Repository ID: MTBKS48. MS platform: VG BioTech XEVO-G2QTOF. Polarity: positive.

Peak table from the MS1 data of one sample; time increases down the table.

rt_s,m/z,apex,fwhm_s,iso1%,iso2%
654,495.390,5.0e2,2,-,-
654,245.226,6.5e2,3,23,-
654,112.020,3.3e2,1,-,-
654,547.354,5.4e2,2,58,-
654,482.396,6.4e2,2,-,-
654,423.384,3.8e2,3,-,-
656,465.378,9.1e2,4,-,-
656,281.248,3.5e2,2,-,-
656,144.981,6.1e2,3,-,-
656,242.249,6.1e2,2,-,-
656,171.150,5.6e2,3,-,-
656,451.353,5.3e2,2,-,-
656,385.296,4.6e2,1,-,-
656,195.123,4.5e2,2,-,-
656,239.149,3.9e2,2,-,-
656,509.407,3.9e2,1,-,-
656,378.333,3.7e2,2,-,-
656,381.244,3.5e2,2,-,-
656,443.336,3.4e2,3,-,-
656,578.256,3.3e2,1,-,-
656,424.361,9.2e2,3,-,-
656,267.273,7.3e2,2,-,-
656,429.324,6.0e2,1,-,-
656,533.252,4.9e2,1,-,-
656,446.303,4.3e2,3,-,-
656,133.086,3.5e2,2,-,-
656,151.097,6.0e2,3,-,-
656,85.077,3.4e2,2,-,-
656,551.257,6.0e2,1,-,-
656,600.418,3.8e2,2,-,-
656,338.345,3.7e2,3,-,-
656,551.270,8.2e2,1,-,-
656,181.125,6.3e2,2,-,-
656,381.234,3.4e2,1,-,-
656,503.332,6.9e2,3,36,-
656,554.455,6.2e2,1,-,-
656,510.418,4.7e2,1,-,-
656,415.284,4.2e2,1,-,-
656,320.288,8.0e2,1,-,-
657,279.096,7.6e2,1,-,-
657,251.049,6.6e2,1,-,-
657,511.437,4.8e2,3,-,-
657,282.281,6.6e2,2,-,-
657,615.403,5.4e2,1,-,-
657,525.410,4.3e2,1,-,-
657,658.503,3.4e2,1,-,-
657,372.098,3.3e2,1,-,-
657,459.306,8.8e2,4,25,-
657,614.486,8.1e2,6,38,-
657,467.413,6.3e2,3,-,-
657,149.046,5.4e2,1,-,-
657,365.349,5.3e2,1,-,-
657,465.371,4.9e2,1,-,-
657,567.262,4.9e2,2,-,-
657,265.255,3.4e2,1,-,-
657,429.088,7.2e2,1,-,-
657,503.086,6.3e2,1,-,-
657,85.077,5.2e2,1,-,-
657,399.194,5.2e2,1,-,-
657,679.439,5.0e2,1,39,-
657,298.081,4.6e2,2,-,-
657,578.248,3.5e2,1,-,-
657,445.122,7.9e2,1,-,-
657,554.473,6.7e2,1,-,-
657,551.264,5.8e2,1,-,-
657,446.117,5.3e2,2,-,-
657,378.336,4.2e2,1,-,-
657,502.083,5.6e2,1,-,-
657,281.248,4.5e2,1,-,-
657,191.182,4.8e2,2,-,-
657,224.066,3.6e2,1,-,-
657,191.178,3.3e2,2,-,-
658,635.417,6.1e2,2,-,-
658,598.483,5.5e2,1,-,-
658,614.497,5.0e2,1,-,-
658,101.070,4.4e2,2,-,-
658,659.518,3.9e2,2,-,-
658,591.388,8.3e2,3,-,-
658,554.464,7.0e2,1,47,-
658,614.477,6.7e2,2,37,-
658,282.278,5.9e2,1,-,-
658,509.404,5.1e2,2,-,-
658,527.441,4.8e2,1,-,-
658,171.150,5.2e2,1,-,-
658,658.505,4.0e2,1,-,-
658,196.066,5.0e2,3,-,-
658,423.388,4.6e2,3,-,-
659,487.360,4.2e2,3,-,-
659,111.020,3.9e2,4,-,-
659,378.258,3.5e2,1,-,-
659,281.246,4.2e2,1,-,-
659,614.473,4.0e2,2,-,-
659,104.107,3.6e2,1,-,-
659,282.283,4.8e2,1,-,-
659,598.499,4.2e2,1,-,-
659,592.399,3.4e2,1,-,-
659,435.291,4.3e2,1,-,-
659,511.442,8.9e2,1,19,-
659,378.267,5.8e2,1,-,-
659,597.401,3.8e2,1,-,-
